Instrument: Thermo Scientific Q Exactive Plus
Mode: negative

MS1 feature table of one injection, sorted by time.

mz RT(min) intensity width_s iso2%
503.2299 11.68 7.7e4 5 -
459.2388 11.69 7.3e5 3 -
665.2450 11.69 2.3e5 3 -
439.2701 11.71 2.3e5 3 -
366.1744 11.71 2.2e5 3 -
485.2214 11.71 2.0e5 4 -
591.1717 11.71 1.6e5 4 -
593.3594 11.71 1.3e5 3 -
681.2037 11.71 7.9e4 5 -
497.3486 11.72 5.3e5 5 -
214.8801 11.72 2.9e5 23 -
554.3155 11.72 2.7e5 3 -
257.1760 11.72 1.9e5 4 -
709.2711 11.72 1.6e5 3 -
755.2984 11.73 8.3e5 3 10
419.2074 11.73 3.9e5 6 -
529.2843 11.73 2.6e5 6 -
635.1979 11.73 1.5e5 4 -
753.3192 11.73 1.2e5 5 -
399.2210 11.75 3.2e5 3 -
434.9385 11.75 2.8e5 3 -
277.1446 11.75 1.9e5 4 -
432.9406 11.75 1.5e5 3 -
603.2350 11.75 1.1e5 5 -
487.2369 11.75 8.6e4 4 -
323.1502 11.75 7.8e4 3 -
799.3260 11.76 6.5e5 3 -
495.3328 11.76 6.0e5 4 -
463.3067 11.76 4.0e5 3 -
679.2242 11.76 1.6e5 4 -
525.2532 11.76 1.4e5 4 -
221.0820 11.76 1.0e5 3 -
468.2598 11.77 8.1e5 2 -
843.3779 11.77 6.1e5 3 17
441.2410 11.77 5.3e5 2 26
505.1896 11.77 4.6e5 3 -
289.0706 11.77 4.6e5 3 -
341.1971 11.77 4.4e5 3 -
413.2005 11.77 3.9e5 3 -
490.2429 11.77 3.6e5 3 -
506.3483 11.77 3.1e5 2 -
512.2650 11.77 1.8e5 5 -
781.4093 11.77 1.6e5 5 -
515.2693 11.77 1.5e5 3 -
841.3978 11.77 1.4e5 3 -
343.2127 11.77 1.4e5 5 -
550.1865 11.77 1.2e5 2 -
424.2162 11.77 9.8e4 3 -
469.3175 11.77 9.1e4 4 -
411.2390 11.77 9.0e4 13 -
769.2780 11.77 8.8e4 3 -
185.1184 11.77 8.2e4 3 -
329.2334 11.79 7.4e5 7 -
887.4066 11.79 5.7e5 3 15
833.5429 11.79 4.1e5 4 -
723.2505 11.79 1.8e5 4 -
526.2845 11.79 1.5e5 4 -
885.4273 11.79 1.3e5 3 -
800.4458 11.79 1.2e5 3 -
392.2295 11.79 1.0e5 3 -
541.2399 11.79 1.0e5 4 -
545.2399 11.79 1.0e5 3 -
311.2231 11.79 9.3e4 4 -
813.3046 11.79 9.0e4 3 -
463.2233 11.79 8.0e4 3 -
931.4353 11.80 4.9e5 3 -
413.1640 11.80 2.5e5 4 -
767.2991 11.80 1.2e5 3 -
509.3115 11.80 1.1e5 6 -
527.2687 11.80 9.2e4 5 -
929.4558 11.80 8.2e4 3 -
975.4453 11.81 3.9e5 3 20
551.1952 11.81 2.6e5 5 39
540.2757 11.81 1.5e5 2 -
523.2738 11.81 1.4e5 3 -
478.3177 11.81 1.3e5 3 -
454.2269 11.82 6.8e5 3 -
1019.4732 11.82 3.1e5 3 22
524.3420 11.82 2.8e5 5 -
231.1602 11.82 1.4e5 3 -
441.2857 11.82 1.3e5 26 -
811.3264 11.82 1.1e5 4 -
1063.5011 11.83 2.7e5 3 21
511.2737 11.83 2.0e5 4 -
407.2807 11.83 1.9e5 3 -
399.1484 11.83 1.8e5 4 -
475.2681 11.83 8.7e4 3 -
570.3432 11.83 8.5e4 2 -
855.3787 11.83 8.3e4 4 -
483.3326 11.84 3.7e5 3 -
469.2264 11.84 3.5e5 3 -
1107.5080 11.84 2.3e5 3 21
1151.5349 11.84 2.0e5 4 21
307.1188 11.84 1.0e5 3 -
315.0639 11.85 4.1e5 3 -
327.2177 11.85 1.9e5 4 -
815.4306 11.85 1.2e5 6 -
1195.5621 11.85 1.1e5 4 25
395.1897 11.86 6.7e5 3 -
879.4919 11.86 3.0e5 3 -
896.4830 11.86 1.2e5 2 -
444.2964 11.86 1.1e5 2 -
464.2190 11.88 4.9e5 4 6
287.6118 11.88 2.1e5 12 -
481.2382 11.88 2.0e5 2 -
418.2136 11.88 1.8e5 4 -
187.1340 11.88 1.2e5 3 -
603.2348 11.89 7.0e5 4 9
513.2893 11.89 2.5e5 4 -
443.1745 11.89 1.9e5 4 -
496.3498 11.89 1.2e5 3 -
475.2912 11.89 8.1e4 15 -
408.2966 11.89 9.0e5 3 -
452.3229 11.89 6.6e5 3 -
553.2965 11.89 2.6e5 2 -
599.2513 11.89 2.5e5 3 -
301.1195 11.89 1.6e5 3 -
473.1090 11.89 8.7e4 4 -
327.2654 11.91 4.5e5 2 -
601.2192 11.91 4.4e5 3 -
559.3307 11.91 2.6e5 6 -
399.1847 11.91 1.0e5 4 -
331.2490 11.92 3.0e5 3 -
290.1975 11.92 1.4e5 8 -
435.2867 11.92 1.0e5 2 38
619.2773 11.92 8.7e4 3 19
808.4273 11.93 1.4e5 2 -
444.2964 11.93 1.2e5 2 -
427.1797 11.93 8.9e4 3 -
589.3315 11.93 7.9e4 2 -
418.2632 11.93 1.4e5 2 -
422.2575 11.93 9.0e4 2 -
197.8080 11.94 1.4e5 10 -
195.8109 11.94 1.2e5 3 -
1175.1999 11.94 8.0e4 2 45
539.2300 11.95 8.5e4 3 -
141.8680 11.96 1.3e5 7 -
427.2159 11.96 1.3e5 3 -
343.2126 11.96 1.2e5 5 -
714.3871 11.96 9.8e4 2 -
216.8770 11.96 9.5e4 7 -
351.1812 11.96 8.4e4 4 -
495.3328 11.96 8.9e5 8 -
387.2865 11.96 4.8e5 3 -
349.2021 11.96 2.9e5 2 -
227.1290 11.96 2.0e5 4 -
522.3293 11.96 9.7e4 4 -
101.9808 11.97 6.9e5 20 -
146.9387 11.97 6.0e5 42 -
124.0016 11.97 3.0e5 16 -
84.9907 11.97 2.3e5 22 -
193.0870 11.97 1.9e5 3 -
417.1817 11.97 1.7e5 4 -
168.9867 11.97 1.6e5 21 -
463.3065 11.97 1.5e5 4 -
425.1640 11.97 1.4e5 6 -
129.9757 11.97 1.4e5 23 -
102.9487 11.97 1.4e5 42 -
191.0075 11.97 1.4e5 17 -
380.1902 11.97 8.0e4 2 -
355.0824 11.97 7.8e4 3 -
413.1639 12.00 8.6e5 4 -
405.2645 12.00 8.2e5 5 -
475.2676 12.00 6.8e5 3 -
187.8611 12.00 6.7e5 7 -
492.2965 12.00 5.5e5 3 -
189.8582 12.00 4.4e5 7 -
590.2462 12.00 4.2e5 8 7
160.8420 12.00 3.8e5 7 -
162.8391 12.00 3.5e5 18 -
470.2756 12.00 3.0e5 3 -
553.2107 12.00 2.8e5 3 -
484.3025 12.00 2.6e5 3 -
315.1815 12.00 1.7e5 5 -
531.2993 12.00 1.4e5 3 -
612.2279 12.00 1.2e5 8 -
164.8361 12.00 1.1e5 18 -
619.3331 12.00 1.1e5 6 -
143.8651 12.00 8.8e4 6 -
492.2588 12.00 8.8e4 3 -
191.8552 12.00 8.7e4 5 -
499.2372 12.02 7.9e5 3 -
461.2909 12.02 6.2e5 3 -
511.2737 12.02 6.0e5 3 -
619.2778 12.02 3.9e5 3 -
447.1342 12.02 1.9e5 3 -
776.4003 12.02 1.5e5 3 -
397.2055 12.02 1.3e5 4 -
293.6119 12.02 1.1e5 14 -
425.2005 12.03 4.0e5 3 -
295.6175 12.03 2.2e5 11 -
557.2795 12.03 9.1e4 3 -
393.2647 12.03 8.4e4 3 -
239.0598 12.04 6.2e5 3 -
601.2191 12.04 5.2e5 3 -
300.2545 12.04 1.8e5 2 -
368.1901 12.04 1.7e5 5 -
479.3015 12.04 1.1e5 4 -
525.2529 12.04 1.0e5 3 -
223.0284 12.04 9.8e4 3 -
637.2889 12.04 9.5e4 5 -
240.0585 12.04 8.4e4 2 -
449.3271 12.06 3.5e5 4 -
520.3277 12.06 3.3e5 3 -
334.2600 12.06 3.2e5 3 -
481.3169 12.06 2.2e5 4 -
465.3219 12.06 4.0e5 4 -
243.1602 12.06 3.7e5 4 -
327.2177 12.06 2.9e5 3 -
499.3098 12.06 2.8e5 3 -
553.3384 12.06 1.2e5 4 -
326.9033 12.06 7.8e4 22 -
331.2490 12.08 1.8e5 3 -
522.3436 12.09 5.2e5 3 -
526.2844 12.09 2.1e5 3 -
551.3218 12.09 1.8e5 3 -
185.9496 12.09 1.6e5 23 -
207.9187 12.09 1.0e5 23 -
311.2228 12.09 1.0e5 8 -
501.3268 12.09 7.8e4 2 -
319.1552 12.09 7.8e4 3 -
509.2579 12.10 4.6e5 3 -
259.1915 12.11 3.6e5 6 -
213.1498 12.11 2.1e5 3 -
383.0711 12.11 1.6e5 3 -
847.4640 12.11 1.4e5 3 -
480.2797 12.11 8.6e4 3 -
242.1400 12.11 8.2e4 4 -
361.2054 12.11 7.8e4 4 -
291.1603 12.12 4.7e5 3 -
337.1658 12.12 2.5e5 3 -
300.2004 12.12 1.0e5 3 -
449.1614 12.13 8.0e5 4 -
513.2527 12.13 5.2e5 4 6
497.3486 12.13 4.7e5 3 -
483.2543 12.13 3.6e5 3 -
435.2750 12.13 2.7e5 3 -
214.8801 12.13 2.7e5 7 -
197.8080 12.13 1.9e5 4 -
527.1043 12.13 1.5e5 4 -
195.8109 12.13 1.4e5 5 -
244.8507 12.13 9.9e4 6 -
246.8478 12.13 8.5e4 5 -
199.8051 12.13 8.4e4 5 -
445.2959 12.13 8.3e4 3 -
216.8769 12.13 8.2e4 6 -
223.1340 12.15 3.7e5 3 -
463.3065 12.15 2.3e5 3 -
538.3208 12.15 1.8e5 2 -
571.2944 12.15 1.4e5 4 -
253.1446 12.15 1.3e5 4 -
285.2072 12.15 8.8e4 3 -
451.2159 12.16 3.2e5 5 -
255.1603 12.16 1.4e5 3 -
461.2908 12.16 8.7e4 3 -
583.2924 12.16 7.9e4 3 -
390.2859 12.17 9.0e4 3 -
300.6195 12.17 8.7e4 14 -
391.2850 12.18 8.0e5 3 -
511.3274 12.18 3.9e5 5 -
422.3123 12.18 2.8e5 2 -
293.1758 12.18 2.3e5 3 -
459.2727 12.18 2.3e5 3 -
537.2155 12.18 2.2e5 3 -
312.1064 12.18 1.9e5 3 -
495.2788 12.18 1.5e5 8 -
533.3101 12.18 1.4e5 3 -
327.0535 12.18 1.0e5 2 -
550.3384 12.18 9.9e4 3 -
183.1391 12.18 9.1e4 2 -
528.3174 12.18 8.6e4 5 -
334.1272 12.18 7.8e4 3 -
512.2680 12.19 3.2e5 4 -
524.3443 12.19 1.7e5 2 -
481.3166 12.19 1.1e5 5 -
553.3199 12.20 1.6e5 4 -
536.3585 12.20 1.2e5 3 -
328.1620 12.20 8.7e4 2 -
799.5953 12.21 3.9e5 3 16
464.0922 12.21 3.4e5 3 -
313.0717 12.21 3.4e5 3 -
90.6191 12.21 2.5e5 3 -
311.1864 12.21 1.7e5 3 -
493.2621 12.21 1.5e5 5 -
467.2999 12.21 1.5e5 22 -
635.4155 12.21 1.3e5 3 -
420.2029 12.21 1.3e5 2 -
302.6251 12.21 1.2e5 17 -
490.2810 12.21 1.1e5 3 -
353.0827 12.22 9.5e5 3 -
231.9315 12.22 8.2e5 5 -
442.0717 12.22 5.4e5 3 -
187.1339 12.22 5.4e5 3 -
90.8440 12.22 4.6e5 2 -
859.6782 12.22 4.4e5 3 -
593.1293 12.22 3.3e5 3 -
507.2048 12.22 3.2e5 4 -
113.3227 12.22 2.8e5 3 -
525.2161 12.22 2.8e5 4 -
84.0076 12.22 2.4e5 4 -
468.2593 12.22 2.3e5 3 -
101.8212 12.22 2.0e5 3 -
851.5933 12.22 1.8e5 2 -
508.2079 12.22 1.8e5 4 -
438.0985 12.22 1.8e5 3 -
835.5566 12.22 1.6e5 3 -
495.2415 12.22 1.6e5 3 -
869.5337 12.22 1.6e5 3 -
873.6609 12.22 1.5e5 3 -
868.5273 12.22 1.4e5 2 -
157.0868 12.22 1.4e5 3 -
548.2074 12.22 1.3e5 4 -
416.0780 12.22 1.2e5 3 -
441.1948 12.22 1.2e5 3 -
905.6310 12.22 1.1e5 3 -
375.1843 12.22 1.1e5 4 -
315.1365 12.22 9.4e4 2 -
481.2793 12.22 9.4e4 5 -
537.3436 12.22 8.2e4 11 -
465.2379 12.22 8.0e4 5 -
511.2365 12.22 7.9e4 3 -
449.3269 12.24 6.9e5 3 -
495.3323 12.24 6.4e5 4 -
857.6631 12.24 5.4e5 3 -
861.5688 12.24 5.2e5 3 -
450.3306 12.24 3.5e5 3 -
90.7308 12.24 3.3e5 3 -
187.9417 12.24 2.4e5 4 -
915.5458 12.24 1.8e5 4 -
97.4392 12.24 1.5e5 6 -
232.9313 12.24 1.1e5 4 -
552.2016 12.24 1.1e5 4 -
491.3012 12.24 9.3e4 28 -
626.2433 12.24 9.2e4 5 -
514.2564 12.24 9.0e4 4 -
539.3042 12.24 8.5e4 7 -
555.3538 12.24 7.9e4 13 -
553.2102 12.25 4.0e5 5 35
492.2583 12.25 3.8e5 5 -
377.2331 12.25 1.8e5 4 -
604.2618 12.25 1.3e5 15 -
621.1978 12.25 8.1e4 6 -
448.3065 12.26 4.5e5 3 -
514.2776 12.26 2.2e5 4 -
543.2550 12.26 1.4e5 8 -
506.3332 12.27 4.4e5 3 7
101.9807 12.27 3.1e5 3 -
443.0980 12.27 1.8e5 2 -
215.1651 12.27 9.2e4 2 -
637.1557 12.28 6.6e5 3 -
285.2071 12.28 4.2e5 3 -
360.2754 12.28 2.8e5 2 -
124.0015 12.28 1.3e5 4 -
619.2768 12.28 1.3e5 3 -
257.1760 12.30 1.6e5 4 -
431.1711 12.30 1.6e5 3 -
515.2686 12.31 5.6e5 4 -
447.3117 12.31 1.6e5 3 -
620.3441 12.31 8.7e4 3 -
465.3042 12.32 6.9e5 29 -
843.6841 12.32 6.2e5 3 -
537.2158 12.32 5.7e5 4 22
427.2617 12.32 4.1e5 3 -
529.2842 12.32 3.3e5 3 -
514.3383 12.32 3.1e5 4 -
571.2947 12.32 2.5e5 4 -
536.3590 12.32 2.4e5 6 -
821.5792 12.32 2.3e5 3 -
827.6641 12.32 2.0e5 2 -
487.3186 12.32 1.7e5 3 -
537.3255 12.32 1.6e5 5 -
269.1760 12.32 1.6e5 3 -
496.3364 12.32 1.5e5 8 -
578.2178 12.32 1.1e5 2 -
527.2601 12.32 1.1e5 4 -
553.3572 12.32 1.0e5 5 -
465.2859 12.32 9.8e4 17 -
457.2793 12.32 9.3e4 4 -
605.2022 12.32 7.9e4 4 -
727.1874 12.33 4.9e5 3 -
417.2648 12.33 3.0e5 3 -
511.3094 12.33 2.6e5 4 -
353.0830 12.33 2.0e5 3 -
313.2385 12.33 1.7e5 8 -
509.2938 12.33 1.5e5 4 -
343.1949 12.33 8.7e4 8 -
571.0854 12.34 3.6e5 3 -
593.3589 12.34 2.3e5 2 -
649.0282 12.34 1.1e5 2 -
164.8361 12.34 7.7e4 17 -
101.9808 12.36 3.8e5 4 -
124.0016 12.36 1.3e5 4 -
84.9906 12.36 1.1e5 8 -
399.3231 12.36 9.6e4 4 -
197.8080 12.36 8.8e4 5 -
168.9867 12.36 7.9e4 3 -
557.3151 12.37 6.2e5 10 -
540.3002 12.37 1.1e5 4 -
583.2928 12.37 8.8e4 4 -
404.2476 12.38 5.4e5 3 -
